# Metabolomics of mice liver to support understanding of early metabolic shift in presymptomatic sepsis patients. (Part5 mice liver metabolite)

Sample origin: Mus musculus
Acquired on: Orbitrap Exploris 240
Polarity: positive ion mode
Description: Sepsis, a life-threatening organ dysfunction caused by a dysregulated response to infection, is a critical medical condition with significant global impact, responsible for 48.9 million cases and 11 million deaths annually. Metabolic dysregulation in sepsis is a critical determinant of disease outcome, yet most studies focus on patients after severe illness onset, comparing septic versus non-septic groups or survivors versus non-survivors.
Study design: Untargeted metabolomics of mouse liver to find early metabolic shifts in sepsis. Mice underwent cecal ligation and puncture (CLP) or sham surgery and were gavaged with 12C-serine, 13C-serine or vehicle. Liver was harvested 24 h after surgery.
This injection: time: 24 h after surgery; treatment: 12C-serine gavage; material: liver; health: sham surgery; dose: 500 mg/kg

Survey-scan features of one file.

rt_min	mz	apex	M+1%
6.85	232.154	2.5e5	-
6.85	214.144	1.7e5	-
6.85	803.589	1.2e5	-
6.85	154.123	1.2e5	-
6.85	803.446	9.7e4	-
6.85	446.296	8.9e4	-
6.85	229.143	8.2e4	-
6.85	213.112	6.4e4	-
6.86	514.335	6.3e5	-
6.86	173.117	5.4e5	-
6.86	664.304	5.1e5	69
6.86	571.356	3.4e5	-
6.86	526.728	1.8e5	-
6.86	795.193	1.7e5	-
6.86	364.225	1.4e5	-
6.86	116.986	1.4e5	-
6.86	242.115	9.0e4	-
6.87	652.412	6.5e5	28
6.87	109.101	4.0e5	-
6.87	326.709	3.8e5	-
6.87	703.392	2.5e5	-
6.87	548.328	1.9e5	-
6.87	335.223	1.7e5	-
6.87	741.090	1.5e5	101
6.87	187.133	1.4e5	-
6.87	287.148	1.1e5	-
6.87	255.120	8.0e4	-
6.87	67.054	6.3e4	-
6.89	718.722	5.0e5	109
6.89	781.323	3.4e5	-
6.89	703.191	2.5e5	-
6.89	781.099	2.2e5	165
6.89	703.293	2.2e5	-
6.89	708.067	2.0e5	-
6.89	878.862	1.8e5	-
6.89	878.735	1.8e5	-
6.89	878.986	1.7e5	-
6.89	372.259	1.6e5	-
6.89	786.006	1.1e5	-
6.89	761.419	1.1e5	-
6.89	211.094	6.4e4	-
6.89	149.023	6.3e4	-
6.89	175.036	6.1e4	-
6.90	245.150	6.0e5	-
6.90	241.068	4.2e5	-
6.90	140.107	4.0e5	-
6.90	95.085	3.9e5	-
6.90	781.209	2.7e5	95
6.90	703.091	2.3e5	-
6.90	283.105	2.3e5	-
6.90	709.383	1.9e5	-
6.90	594.807	1.6e5	-
6.90	741.908	1.5e5	-
6.90	756.897	1.1e5	-
6.90	729.077	9.0e4	-
6.91	696.438	4.3e5	33
6.91	348.722	4.0e5	-
6.91	456.718	3.4e5	43
6.91	309.181	1.8e5	-
6.91	386.239	1.3e5	-
6.91	237.170	1.2e5	-
6.91	819.834	9.3e4	-
6.92	267.168	7.3e5	-
6.92	784.753	6.5e5	123
6.92	313.155	4.7e5	-
6.92	173.081	4.6e5	-
6.92	357.236	3.4e5	-
6.92	234.134	3.0e5	-
6.92	146.118	2.6e5	-
6.92	786.088	1.1e5	-
6.92	155.070	1.0e5	-
6.92	85.065	9.2e4	-
6.92	199.096	8.1e4	-
6.92	111.044	7.7e4	-
6.93	690.045	2.6e5	87
6.93	342.239	1.8e5	-
6.94	492.237	3.5e5	56
6.94	530.301	3.5e5	-
6.94	540.213	3.2e5	-
6.94	298.163	2.8e5	-
6.94	666.046	1.8e5	-
6.94	87.044	1.5e5	-
6.94	408.251	1.4e5	-
6.94	90.091	7.2e4	-
6.95	379.249	5.7e5	39
6.95	294.179	4.8e5	-
6.95	539.645	4.5e5	105
6.95	227.175	4.1e5	-
6.95	808.964	3.4e5	105
6.95	272.197	2.9e5	-
6.95	498.804	2.8e5	48
6.95	370.736	2.7e5	46
6.95	740.464	2.5e5	-
6.95	199.180	2.3e5	-
6.95	416.285	1.1e5	-
6.96	301.152	4.5e5	-
6.96	681.355	4.1e5	100
6.96	453.344	4.0e5	-
6.96	115.075	3.1e5	-
6.96	182.190	2.2e5	-
